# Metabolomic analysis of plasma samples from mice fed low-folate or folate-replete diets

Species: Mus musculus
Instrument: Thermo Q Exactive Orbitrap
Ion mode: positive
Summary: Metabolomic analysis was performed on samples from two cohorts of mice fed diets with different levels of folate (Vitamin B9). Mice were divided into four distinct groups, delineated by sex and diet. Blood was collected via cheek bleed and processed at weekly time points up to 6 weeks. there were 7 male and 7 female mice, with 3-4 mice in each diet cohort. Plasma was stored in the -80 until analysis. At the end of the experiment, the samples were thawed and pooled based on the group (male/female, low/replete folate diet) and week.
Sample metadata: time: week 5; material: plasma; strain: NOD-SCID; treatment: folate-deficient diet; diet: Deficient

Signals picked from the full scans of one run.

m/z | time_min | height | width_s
676.220 | 10.10 | 2.9e5 | 7
183.019 | 10.10 | 2.2e5 | 7
88.039 | 10.10 | 2.1e5 | 12
186.124 | 10.10 | 2.0e5 | 70
747.530 | 10.12 | 2.8e5 | 20
178.009 | 10.12 | 1.6e5 | 9
822.749 | 10.14 | 3.1e5 | 11
74.096 | 10.14 | 2.7e5 | 19
652.516 | 10.14 | 2.2e5 | 8
751.344 | 10.14 | 2.2e5 | 8
868.514 | 10.14 | 1.9e5 | 7
683.038 | 10.14 | 1.6e5 | 10
742.289 | 10.14 | 1.5e5 | 11
875.126 | 10.14 | 1.5e5 | 10
685.097 | 10.14 | 1.2e5 | 8
98.984 | 10.16 | 3.8e5 | 11
750.200 | 10.16 | 2.9e5 | 12
216.985 | 10.16 | 2.7e5 | 11
826.057 | 10.16 | 2.5e5 | 8
250.998 | 10.16 | 1.7e5 | 5
807.571 | 10.16 | 1.6e5 | 7
272.980 | 10.16 | 1.4e5 | 8
243.109 | 10.18 | 7.1e5 | 12
173.021 | 10.18 | 6.5e5 | 10
195.003 | 10.18 | 5.7e5 | 10
708.325 | 10.18 | 4.2e5 | 10
750.043 | 10.18 | 2.8e5 | 9
715.758 | 10.18 | 2.7e5 | 23
868.623 | 10.18 | 2.7e5 | 5
708.515 | 10.18 | 2.1e5 | 10
873.424 | 10.18 | 2.0e5 | 17
683.359 | 10.18 | 2.0e5 | 13
270.101 | 10.18 | 1.9e5 | 7
680.140 | 10.18 | 1.6e5 | 8
333.140 | 10.18 | 1.2e5 | 6
747.627 | 10.20 | 2.1e5 | 17
826.105 | 10.22 | 3.0e5 | 13
758.717 | 10.22 | 2.9e5 | 12
652.298 | 10.22 | 2.3e5 | 11
803.230 | 10.22 | 2.2e5 | 14
787.762 | 10.22 | 2.1e5 | 11
781.613 | 10.22 | 2.0e5 | 6
893.287 | 10.22 | 1.6e5 | 11
716.191 | 10.22 | 1.4e5 | 11
868.401 | 10.24 | 2.8e5 | 18
681.904 | 10.24 | 2.5e5 | 14
750.095 | 10.24 | 2.2e5 | 6
260.070 | 10.24 | 1.8e5 | 8
744.869 | 10.26 | 2.3e5 | 8
192.168 | 10.26 | 2.2e5 | 72
715.710 | 10.26 | 2.1e5 | 7
708.229 | 10.28 | 3.0e5 | 6
391.960 | 10.28 | 1.4e5 | 32
750.151 | 10.30 | 3.0e5 | 7
822.906 | 10.30 | 2.6e5 | 18
868.568 | 10.30 | 2.5e5 | 18
790.992 | 10.30 | 1.9e5 | 14
172.116 | 10.30 | 1.8e5 | 62
314.075 | 10.30 | 1.6e5 | 8
781.712 | 10.31 | 4.9e5 | 10
123.040 | 10.31 | 4.7e5 | 112
868.680 | 10.31 | 2.2e5 | 7
216.014 | 10.31 | 2.1e5 | 8
708.466 | 10.31 | 2.0e5 | 6
823.063 | 10.31 | 1.7e5 | 11
234.025 | 10.31 | 1.6e5 | 7
710.194 | 10.31 | 1.5e5 | 8
173.154 | 10.31 | 1.0e5 | 15
90.091 | 10.33 | 7.4e5 | 15
744.442 | 10.33 | 4.9e5 | 12
194.085 | 10.33 | 3.1e5 | 138
683.406 | 10.33 | 2.2e5 | 12
290.269 | 10.33 | 1.8e5 | 33
685.270 | 10.33 | 1.7e5 | 11
751.394 | 10.35 | 2.8e5 | 17
527.158 | 10.35 | 2.4e5 | 14
676.080 | 10.35 | 2.4e5 | 8
196.040 | 10.35 | 2.2e5 | 12
327.127 | 10.35 | 2.1e5 | 7
233.150 | 10.35 | 2.0e5 | 8
400.244 | 10.35 | 1.7e5 | 65
182.085 | 10.35 | 1.5e5 | 8
146.165 | 10.35 | 1.4e5 | 38
813.680 | 10.35 | 1.3e5 | 15
146.027 | 10.37 | 5.0e5 | 14
803.290 | 10.37 | 3.0e5 | 12
104.103 | 10.37 | 1.9e5 | 10
227.064 | 10.37 | 1.6e5 | 5
445.164 | 10.37 | 1.5e5 | 30
166.071 | 10.37 | 1.5e5 | 13
680.054 | 10.39 | 4.2e5 | 4
251.054 | 10.39 | 1.4e5 | 38
780.550 | 10.39 | 1.3e5 | 27
245.113 | 10.41 | 6.1e5 | 13
176.067 | 10.41 | 5.6e5 | 10
750.345 | 10.41 | 3.5e5 | 8
710.602 | 10.41 | 2.5e5 | 7
162.998 | 10.41 | 2.1e5 | 7
184.980 | 10.41 | 1.9e5 | 7
651.592 | 10.41 | 1.8e5 | 14
157.097 | 10.41 | 1.7e5 | 12
130.159 | 10.41 | 1.7e5 | 58
212.109 | 10.41 | 1.6e5 | 63
396.915 | 10.41 | 1.6e5 | 34
618.181 | 10.41 | 1.5e5 | 58
193.095 | 10.41 | 1.3e5 | 23
369.351 | 10.41 | 1.2e5 | 14
652.474 | 10.43 | 3.1e5 | 12
716.284 | 10.43 | 2.8e5 | 18
683.315 | 10.43 | 2.7e5 | 5
332.156 | 10.43 | 2.3e5 | 10
365.207 | 10.43 | 2.1e5 | 72
826.220 | 10.43 | 1.9e5 | 13
743.740 | 10.43 | 1.8e5 | 12
614.180 | 10.43 | 1.2e5 | 10
743.793 | 10.45 | 2.4e5 | 21
743.641 | 10.45 | 2.1e5 | 24
646.689 | 10.45 | 1.8e5 | 7
784.854 | 10.45 | 1.7e5 | 12
82.014 | 10.45 | 1.3e5 | 32
98.984 | 10.45 | 1.1e5 | 8
236.073 | 10.47 | 2.7e5 | 45
679.879 | 10.47 | 2.4e5 | 18
781.558 | 10.47 | 2.4e5 | 14
868.625 | 10.47 | 2.2e5 | 7
893.147 | 10.47 | 2.0e5 | 24
853.494 | 10.49 | 2.4e5 | 18
653.561 | 10.49 | 2.3e5 | 10
164.067 | 10.49 | 1.7e5 | 48
90.055 | 10.49 | 9.8e4 | 7
128.954 | 10.51 | 3.2e5 | 42
708.467 | 10.51 | 2.6e5 | 12
822.747 | 10.51 | 2.4e5 | 14
803.466 | 10.51 | 2.4e5 | 15
683.673 | 10.51 | 2.1e5 | 6
136.022 | 10.51 | 1.2e5 | 34
744.679 | 10.53 | 5.4e5 | 24
262.151 | 10.53 | 2.0e5 | 12
716.192 | 10.53 | 1.9e5 | 13
100.076 | 10.53 | 1.5e5 | 30
382.876 | 10.53 | 1.3e5 | 8
685.139 | 10.53 | 1.2e5 | 8
204.134 | 10.53 | 9.9e4 | 8
710.648 | 10.55 | 1.8e5 | 7
787.660 | 10.55 | 1.6e5 | 12
708.230 | 10.57 | 2.8e5 | 31
405.199 | 10.57 | 2.1e5 | 40
823.064 | 10.57 | 2.1e5 | 13
681.903 | 10.57 | 1.9e5 | 11
714.325 | 10.59 | 2.2e5 | 17
683.176 | 10.59 | 2.2e5 | 7
683.576 | 10.59 | 1.7e5 | 11
309.165 | 10.61 | 7.6e5 | 12
781.960 | 10.61 | 4.8e5 | 5
284.121 | 10.61 | 4.7e5 | 10
231.098 | 10.61 | 3.0e5 | 10
291.155 | 10.61 | 2.8e5 | 11
680.185 | 10.61 | 2.2e5 | 12
853.367 | 10.61 | 2.1e5 | 10
743.589 | 10.61 | 1.7e5 | 12
247.129 | 10.61 | 1.7e5 | 7
252.049 | 10.61 | 1.7e5 | 33
652.255 | 10.61 | 1.2e5 | 10
710.784 | 10.63 | 6.2e5 | 5
744.630 | 10.63 | 5.4e5 | 7
232.140 | 10.63 | 5.2e5 | 15
152.047 | 10.63 | 3.1e5 | 118
781.610 | 10.63 | 2.3e5 | 19
826.270 | 10.63 | 2.3e5 | 13
829.225 | 10.63 | 1.8e5 | 18
758.771 | 10.63 | 1.8e5 | 7
278.987 | 10.63 | 1.6e5 | 7
829.328 | 10.63 | 1.4e5 | 12
123.055 | 10.63 | 1.4e5 | 61
261.121 | 10.63 | 1.1e5 | 17
249.045 | 10.65 | 4.2e5 | 11
267.020 | 10.65 | 4.0e5 | 11
782.010 | 10.65 | 2.9e5 | 7
680.097 | 10.65 | 2.5e5 | 7
750.200 | 10.65 | 1.9e5 | 10
271.027 | 10.65 | 1.9e5 | 8
853.965 | 10.65 | 1.9e5 | 10
212.081 | 10.65 | 1.9e5 | 53
646.950 | 10.65 | 1.8e5 | 10
714.279 | 10.65 | 1.3e5 | 13
97.991 | 10.65 | 1.2e5 | 21
212.974 | 10.65 | 1.1e5 | 6
803.289 | 10.67 | 2.6e5 | 6
142.026 | 10.67 | 2.2e5 | 12
750.155 | 10.67 | 2.1e5 | 15
253.008 | 10.67 | 1.6e5 | 17
626.330 | 10.67 | 1.6e5 | 11
190.993 | 10.69 | 5.4e5 | 8
822.961 | 10.69 | 1.9e5 | 14
676.267 | 10.69 | 1.3e5 | 14
741.868 | 10.69 | 1.3e5 | 10
295.150 | 10.71 | 5.1e5 | 12
676.082 | 10.71 | 2.9e5 | 12
652.344 | 10.71 | 2.7e5 | 25
759.415 | 10.71 | 2.3e5 | 27
854.091 | 10.71 | 2.2e5 | 39
212.014 | 10.71 | 1.7e5 | 32
257.149 | 10.71 | 1.6e5 | 61
679.968 | 10.73 | 3.7e5 | 7
298.137 | 10.73 | 3.3e5 | 7
147.113 | 10.73 | 1.6e5 | 8
173.154 | 10.73 | 1.2e5 | 21
194.118 | 10.75 | 3.0e5 | 145
822.802 | 10.75 | 2.4e5 | 36
868.400 | 10.75 | 2.4e5 | 19
750.345 | 10.75 | 1.5e5 | 13
797.211 | 10.75 | 1.5e5 | 14
219.134 | 10.77 | 5.5e5 | 7
683.178 | 10.77 | 2.4e5 | 12
193.134 | 10.77 | 1.2e5 | 32
744.871 | 10.79 | 2.8e5 | 5
221.077 | 10.79 | 2.2e5 | 10
168.138 | 10.79 | 1.9e5 | 66
220.925 | 10.79 | 1.6e5 | 7
205.082 | 10.79 | 1.4e5 | 7
308.091 | 10.81 | 6.4e5 | 46
653.565 | 10.81 | 1.9e5 | 10
758.718 | 10.81 | 1.9e5 | 7
313.176 | 10.81 | 1.5e5 | 52
139.050 | 10.81 | 1.4e5 | 38
125.107 | 10.81 | 1.0e5 | 12
239.139 | 10.83 | 4.9e5 | 234
228.196 | 10.83 | 3.6e5 | 246
758.829 | 10.83 | 2.2e5 | 14
853.370 | 10.83 | 2.0e5 | 7
84.284 | 10.83 | 1.5e5 | 38
150.027 | 10.83 | 1.4e5 | 55
835.602 | 10.85 | 2.9e5 | 62
758.969 | 10.85 | 2.2e5 | 12
683.374 | 10.87 | 2.7e5 | 17
132.102 | 10.87 | 2.3e5 | 17
807.570 | 10.87 | 2.2e5 | 22
212.177 | 10.87 | 1.6e5 | 24
788.153 | 10.87 | 1.2e5 | 8
113.071 | 10.87 | 1.2e5 | 12
278.909 | 10.89 | 2.1e5 | 14
256.928 | 10.89 | 1.8e5 | 12
803.290 | 10.89 | 1.8e5 | 7
248.170 | 10.89 | 1.7e5 | 60
814.685 | 10.89 | 1.6e5 | 15
254.939 | 10.89 | 1.6e5 | 22
369.351 | 10.89 | 1.2e5 | 23
223.075 | 10.91 | 3.7e5 | 13
380.857 | 10.91 | 3.4e5 | 20
787.665 | 10.91 | 1.8e5 | 9
414.884 | 10.91 | 1.3e5 | 5
358.875 | 10.91 | 1.2e5 | 8
704.577 | 10.93 | 3.1e5 | 45
336.894 | 10.93 | 1.6e5 | 9
853.493 | 10.93 | 1.5e5 | 8
176.961 | 10.95 | 5.3e5 | 28
710.694 | 10.95 | 3.3e5 | 8
759.080 | 10.95 | 2.7e5 | 20
803.348 | 10.95 | 2.5e5 | 21
683.676 | 10.95 | 1.3e5 | 8
212.014 | 10.97 | 1.6e5 | 6
813.617 | 10.99 | 4.1e5 | 57
813.682 | 10.99 | 2.7e5 | 49
496.339 | 10.99 | 2.2e5 | 25
87.399 | 10.99 | 2.0e5 | 45
703.573 | 11.01 | 4.9e5 | 43
168.069 | 11.01 | 4.0e5 | 63
212.106 | 11.01 | 3.6e5 | 52
762.589 | 11.01 | 3.4e5 | 83
822.750 | 11.01 | 2.5e5 | 8
781.557 | 11.01 | 2.0e5 | 7
811.664 | 11.01 | 1.9e5 | 24
853.963 | 11.03 | 3.7e5 | 6
785.652 | 11.03 | 2.2e5 | 25
750.346 | 11.03 | 1.8e5 | 6
809.585 | 11.03 | 1.7e5 | 53
262.907 | 11.03 | 1.7e5 | 21
524.371 | 11.05 | 2.3e5 | 31
750.293 | 11.07 | 2.3e5 | 12
164.930 | 11.11 | 2.2e5 | 47
853.368 | 11.11 | 2.0e5 | 12
739.098 | 11.13 | 2.0e5 | 11
683.475 | 11.14 | 2.4e5 | 30
300.891 | 11.14 | 1.9e5 | 33
798.608 | 11.16 | 2.6e5 | 8
233.161 | 11.16 | 1.8e5 | 11
708.273 | 11.18 | 1.8e5 | 9
304.161 | 11.18 | 1.6e5 | 5
295.149 | 11.20 | 7.0e5 | 12
755.742 | 11.20 | 5.8e5 | 7
142.948 | 11.20 | 4.9e5 | 46
347.180 | 11.20 | 3.1e5 | 9
203.007 | 11.20 | 2.5e5 | 41
744.679 | 11.20 | 1.9e5 | 11
291.155 | 11.22 | 2.8e5 | 9
798.753 | 11.24 | 4.7e5 | 12
781.810 | 11.26 | 3.5e5 | 12
234.144 | 11.28 | 3.3e5 | 25
822.303 | 11.28 | 3.0e5 | 8
847.194 | 11.30 | 4.4e5 | 8
755.553 | 11.30 | 4.3e5 | 14
291.129 | 11.32 | 7.3e5 | 9
205.118 | 11.32 | 6.6e5 | 11
744.585 | 11.32 | 2.9e5 | 14
175.144 | 11.34 | 6.5e5 | 19
800.612 | 11.34 | 3.8e5 | 13
814.684 | 11.34 | 1.9e5 | 11
716.381 | 11.36 | 4.4e5 | 8
405.161 | 11.38 | 2.3e5 | 6
220.925 | 11.40 | 2.2e5 | 25
329.005 | 11.40 | 1.8e5 | 11
755.711 | 11.42 | 4.7e5 | 9
814.627 | 11.42 | 2.8e5 | 44
796.687 | 11.42 | 2.1e5 | 7
755.632 | 11.44 | 3.6e5 | 13
847.316 | 11.44 | 2.1e5 | 7
776.709 | 11.48 | 5.1e5 | 12
155.107 | 11.48 | 2.0e5 | 8
798.839 | 11.50 | 6.0e5 | 9
785.585 | 11.50 | 2.0e5 | 10
755.605 | 11.52 | 5.6e5 | 15
221.149 | 11.52 | 4.8e5 | 13
242.642 | 11.52 | 3.6e5 | 15
283.019 | 11.52 | 2.9e5 | 7
241.031 | 11.52 | 1.8e5 | 10
431.102 | 11.54 | 5.7e5 | 11
164.128 | 11.54 | 2.4e5 | 10
430.098 | 11.56 | 6.4e5 | 12
716.883 | 11.56 | 4.3e5 | 7
716.960 | 11.58 | 4.2e5 | 10
847.103 | 11.60 | 3.0e5 | 10
220.925 | 11.60 | 2.0e5 | 41
776.621 | 11.62 | 5.1e5 | 6
290.146 | 11.64 | 2.1e5 | 7
776.512 | 11.66 | 2.7e5 | 10
776.455 | 11.66 | 2.2e5 | 8
808.582 | 11.70 | 2.5e5 | 8
298.137 | 11.70 | 1.7e5 | 6
776.594 | 11.72 | 3.8e5 | 16
873.643 | 11.72 | 2.5e5 | 17
699.114 | 11.72 | 1.6e5 | 10
785.587 | 11.74 | 2.5e5 | 7
262.139 | 11.78 | 5.2e5 | 12
290.087 | 11.78 | 2.4e5 | 58
130.050 | 11.80 | 1.4e5 | 12
735.776 | 11.82 | 3.7e5 | 5
405.199 | 11.82 | 1.7e5 | 25
755.659 | 11.84 | 2.9e5 | 8
157.170 | 11.84 | 2.4e5 | 48
822.249 | 11.86 | 4.9e5 | 6
774.596 | 11.86 | 2.0e5 | 11
138.055 | 11.88 | 3.3e5 | 99
673.229 | 11.90 | 4.1e5 | 94
873.479 | 11.90 | 3.2e5 | 17
755.768 | 11.92 | 2.5e5 | 14
753.493 | 11.94 | 2.9e5 | 11
847.073 | 11.94 | 2.4e5 | 21
201.984 | 11.98 | 4.3e5 | 12
309.165 | 11.98 | 2.0e5 | 25
776.622 | 12.02 | 5.5e5 | 8
619.165 | 12.04 | 5.1e5 | 13
129.102 | 12.04 | 1.9e5 | 15
307.083 | 12.06 | 7.2e5 | 11
310.087 | 12.06 | 2.5e5 | 10
147.113 | 12.08 | 5.1e5 | 18
635.141 | 12.08 | 3.5e5 | 11
753.231 | 12.08 | 1.7e5 | 7
776.672 | 12.10 | 4.5e5 | 12
873.571 | 12.10 | 2.7e5 | 17
164.930 | 12.10 | 1.5e5 | 6
931.780 | 12.12 | 3.8e5 | 7
755.686 | 12.12 | 3.1e5 | 17
235.080 | 12.12 | 2.8e5 | 48
716.987 | 12.12 | 2.2e5 | 15
754.032 | 12.12 | 1.7e5 | 13
236.073 | 12.12 | 1.4e5 | 19
733.883 | 12.14 | 1.6e5 | 12
822.278 | 12.16 | 3.6e5 | 11
189.113 | 12.16 | 1.2e5 | 8
776.457 | 12.18 | 4.6e5 | 13
128.953 | 12.18 | 3.4e5 | 50
776.539 | 12.18 | 3.1e5 | 11
556.137 | 12.18 | 2.1e5 | 7
798.810 | 12.20 | 5.9e5 | 13
776.706 | 12.20 | 4.6e5 | 7
755.550 | 12.20 | 3.8e5 | 11
735.907 | 12.22 | 3.7e5 | 20
175.144 | 12.22 | 2.7e5 | 11
822.188 | 12.24 | 2.0e5 | 7
785.654 | 12.25 | 1.7e5 | 12
776.595 | 12.27 | 4.6e5 | 5
776.514 | 12.27 | 4.0e5 | 19
164.920 | 12.27 | 3.3e5 | 18
212.105 | 12.27 | 3.0e5 | 51
814.688 | 12.27 | 1.9e5 | 28
753.451 | 12.27 | 1.7e5 | 11
262.888 | 12.29 | 4.3e5 | 13
822.069 | 12.29 | 3.5e5 | 11
142.939 | 12.31 | 6.5e5 | 14
774.895 | 12.31 | 3.0e5 | 8
